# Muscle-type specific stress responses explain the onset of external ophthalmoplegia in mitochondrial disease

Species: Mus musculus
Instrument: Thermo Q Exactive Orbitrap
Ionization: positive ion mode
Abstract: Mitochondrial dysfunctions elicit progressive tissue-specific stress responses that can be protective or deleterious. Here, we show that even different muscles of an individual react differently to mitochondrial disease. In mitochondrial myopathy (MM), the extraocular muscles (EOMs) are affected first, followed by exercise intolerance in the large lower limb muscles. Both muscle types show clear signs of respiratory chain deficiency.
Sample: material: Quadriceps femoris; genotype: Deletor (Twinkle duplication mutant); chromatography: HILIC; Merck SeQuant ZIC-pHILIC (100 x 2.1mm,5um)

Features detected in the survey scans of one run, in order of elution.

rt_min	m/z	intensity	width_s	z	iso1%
11.71	281.600	4.3e5	10	2	25
11.71	116.107	2.4e5	40	-	-
11.71	218.125	2.3e5	8	-	-
11.71	416.861	2.2e5	29	-	-
11.71	273.119	1.3e5	8	-	-
11.73	198.097	3.1e5	8	-	-
11.75	291.130	1.7e6	11	1	10
11.77	619.257	1.2e5	10	1	27
11.79	584.089	1.6e5	8	1	15
11.81	144.982	1.9e5	216	-	-
11.83	203.007	4.5e5	52	-	-
11.83	362.120	2.2e5	10	1	15
11.87	431.177	1.6e5	10	1	21
11.89	367.065	1.4e5	12	-	-
11.91	462.042	5.1e5	10	1	11
11.91	684.256	1.4e5	20	1	27
11.93	152.057	2.0e6	11	1	6
11.95	249.108	1.9e5	9	-	-
11.95	130.086	1.6e5	20	-	-
11.97	142.086	1.5e5	13	-	-
11.99	484.277	1.3e5	11	1	27
12.01	349.172	1.3e5	9	3	55
12.03	277.103	1.9e5	11	-	-
12.07	104.071	1.4e6	44	-	-
12.07	278.064	4.8e5	11	1	6
12.09	261.037	5.7e5	11	1	7
12.11	130.050	6.2e5	14	1	10
12.11	269.117	3.3e5	8	1	15
12.13	148.061	2.1e6	9	1	6
12.13	307.084	1.2e6	11	2	20
12.13	263.088	7.5e5	7	1	8
12.13	428.037	6.1e5	18	1	11
12.13	287.088	3.8e5	8	1	11
12.13	262.140	3.5e5	7	1	8
12.13	343.054	2.9e5	8	1	10
12.13	327.080	2.8e5	8	-	-
12.13	212.085	2.2e5	30	-	-
12.13	193.134	2.1e5	28	-	-
12.13	243.650	1.9e5	6	-	-
12.13	269.077	1.7e5	6	-	-
12.13	157.074	1.7e5	49	-	-
12.13	212.105	1.6e5	31	-	-
12.13	228.232	1.3e5	36	-	-
12.13	178.144	1.3e5	15	-	-
12.13	241.082	1.3e5	7	-	-
12.15	408.162	2.1e5	9	1	32
12.15	84.044	1.4e5	12	-	-
12.17	104.071	2.2e6	6	-	-
12.17	123.055	1.5e6	33	-	-
12.17	137.046	1.4e6	9	-	-
12.17	90.055	1.1e6	28	-	-
12.17	76.076	1.9e5	15	-	-
12.17	122.097	1.5e5	20	-	-
12.19	613.160	1.6e6	11	1	25
12.23	249.072	3.4e5	7	-	-
12.23	58.065	2.0e5	51	-	-
12.23	212.087	1.7e5	25	-	-
12.27	304.162	1.4e5	8	-	-
12.29	291.083	1.6e5	11	-	-
12.31	336.140	1.6e5	9	-	-
12.33	104.071	1.8e6	8	-	-
12.33	205.155	3.1e5	15	1	12
12.33	89.071	2.3e5	23	-	-
12.37	277.103	9.0e5	8	1	10
12.37	259.093	3.2e5	8	1	14
12.37	238.038	2.6e5	9	-	-
12.38	83.060	2.6e6	24	-	-
12.38	132.138	5.1e5	14	-	-
12.46	123.040	4.0e5	34	-	-
12.46	299.172	1.3e5	13	-	-
12.48	263.088	4.7e5	10	1	9
12.48	308.020	2.0e5	10	-	-
12.48	245.077	1.5e5	8	-	-
12.54	255.145	8.3e5	15	1	12
12.54	249.072	6.5e5	10	1	8
12.60	109.076	3.8e5	12	1	10
12.60	375.224	1.7e5	11	-	-
12.60	221.150	1.7e5	13	-	-
12.64	338.031	1.2e6	10	1	8
12.68	188.116	4.4e5	13	2	18
12.68	211.119	2.6e5	16	1	13
12.68	212.106	1.6e5	36	-	-
12.68	212.087	1.6e5	16	-	-
12.68	198.185	1.6e5	19	-	-
12.70	104.071	2.4e6	18	-	-
12.70	109.076	5.2e5	8	-	-
12.70	147.077	4.3e5	49	-	-
12.70	176.962	3.4e5	19	-	-
12.72	90.055	1.2e6	29	-	-
12.74	83.060	2.8e6	16	-	-
12.74	123.055	1.6e6	77	-	-
12.74	82.053	7.9e5	45	1	5
12.74	90.091	4.7e5	17	1	5
12.74	116.011	1.7e5	13	-	-
12.76	59.061	1.8e6	30	-	-
12.76	61.040	1.2e6	61	-	-
12.76	100.076	4.0e5	71	-	-
12.76	111.092	1.3e5	30	-	-
12.78	175.144	4.6e5	14	1	8
12.80	133.028	1.7e5	8	-	-
12.80	248.022	1.5e5	7	-	-
12.82	104.071	1.3e6	5	-	-
12.86	83.060	2.4e6	6	-	-
12.88	606.085	1.5e5	11	1	24
12.90	151.080	1.8e5	12	-	-
12.94	301.153	2.1e6	14	1	10
12.98	83.060	1.8e6	6	-	-
13.02	464.082	9.5e5	11	1	18
13.04	59.061	1.5e6	16	-	-
13.06	424.102	6.3e5	11	-	-
13.06	148.097	3.8e5	14	1	6
13.06	215.016	1.7e5	42	-	-
13.08	87.092	6.2e5	17	-	-
13.08	210.061	1.5e5	39	-	-
13.16	306.076	2.9e5	11	1	10
13.18	420.125	2.7e5	8	1	19
13.18	465.183	1.6e5	10	1	17
13.26	132.077	2.6e6	12	-	-
13.26	83.060	2.1e6	14	-	-
13.26	104.071	2.0e6	16	-	-
13.26	59.061	1.5e6	21	-	-
13.38	104.107	1.1e6	4	-	-
13.38	414.884	1.6e5	62	-	-
13.42	132.077	2.5e6	45	-	-
13.42	90.055	9.0e5	8	-	-
13.42	105.110	2.3e5	4	-	-
13.44	83.060	2.2e6	11	-	-
13.46	58.065	1.7e5	30	-	-
13.54	214.647	1.7e5	15	-	-
13.56	105.110	2.9e6	5	-	-
13.58	61.040	9.8e5	6	-	-
13.60	60.081	8.2e5	7	-	-
13.64	69.045	2.9e5	144	-	-
13.66	60.081	1.1e6	13	1	6
13.66	58.065	1.0e6	13	-	-
13.66	157.097	6.5e5	18	-	-
13.66	131.082	3.4e5	21	-	-
13.66	81.045	3.3e5	76	-	-
13.66	140.118	1.9e5	25	-	-
13.68	104.135	3.4e5	15	-	-
13.68	104.101	1.7e5	9	-	-
13.70	104.111	8.3e5	7	-	-
13.70	105.104	4.3e5	15	-	-
13.70	104.114	1.2e5	12	-	-
13.72	83.060	2.4e6	26	-	-
13.72	90.055	9.4e5	33	-	-
13.72	69.045	3.0e5	73	-	-
13.72	104.080	2.5e5	7	-	-
13.72	233.150	2.5e5	12	-	-
13.72	59.073	2.1e5	14	-	-
13.72	104.113	1.7e5	16	-	-
13.72	113.107	1.7e5	52	-	-
13.73	104.136	3.3e5	11	-	-
13.73	130.086	2.6e5	18	-	-
13.73	56.050	1.5e5	79	-	-
13.73	104.097	1.3e5	12	-	-
13.73	104.118	1.3e5	13	-	-
13.79	104.111	4.4e5	15	-	-
13.79	70.065	1.9e5	28	-	-
13.79	357.934	1.6e5	57	-	-
13.81	347.229	1.5e6	17	1	18
13.81	340.223	3.8e5	12	1	19
13.81	369.250	3.2e5	14	1	20
13.81	357.226	1.3e5	19	-	-
13.83	191.139	1.2e6	11	1	8
13.83	229.155	2.6e5	12	-	-
13.85	136.022	3.6e5	38	-	-
13.87	104.071	2.1e6	20	1	5
13.87	228.171	6.0e5	12	1	12
13.87	183.149	2.1e5	11	1	15
13.87	185.129	1.5e5	13	-	-
13.87	204.134	1.5e5	15	-	-
13.89	117.074	1.6e5	15	-	-
13.91	70.065	5.8e5	7	1	4
13.97	115.087	1.1e6	13	1	6
13.97	177.087	7.3e5	14	1	6
13.97	70.065	6.9e5	8	-	-
13.97	74.094	1.2e5	26	-	-
13.99	218.150	7.3e5	15	1	12
14.05	104.071	2.0e6	13	-	-
14.05	61.040	1.1e6	31	-	-
14.05	265.112	1.8e5	25	1	17
14.07	59.061	1.6e6	5	-	-
14.15	231.969	2.2e5	21	-	-
14.17	76.076	4.5e5	18	1	4
14.29	132.077	1.5e6	48	-	-
14.29	139.123	3.2e5	10	-	-
14.29	134.118	1.4e5	23	-	-
14.33	104.071	2.3e6	24	-	-
14.33	83.060	2.0e6	22	-	-
14.33	59.061	1.6e6	29	-	-
14.33	87.092	1.3e5	22	-	-
14.33	58.065	1.3e5	23	-	-
14.43	325.161	1.7e5	17	1	15
14.45	189.135	2.6e6	14	1	6
14.45	61.040	1.0e6	8	-	-
14.45	203.007	7.2e5	48	1	12
14.45	284.197	6.0e5	164	-	-
14.45	133.097	4.8e5	13	-	-
14.45	257.153	4.6e5	158	-	-
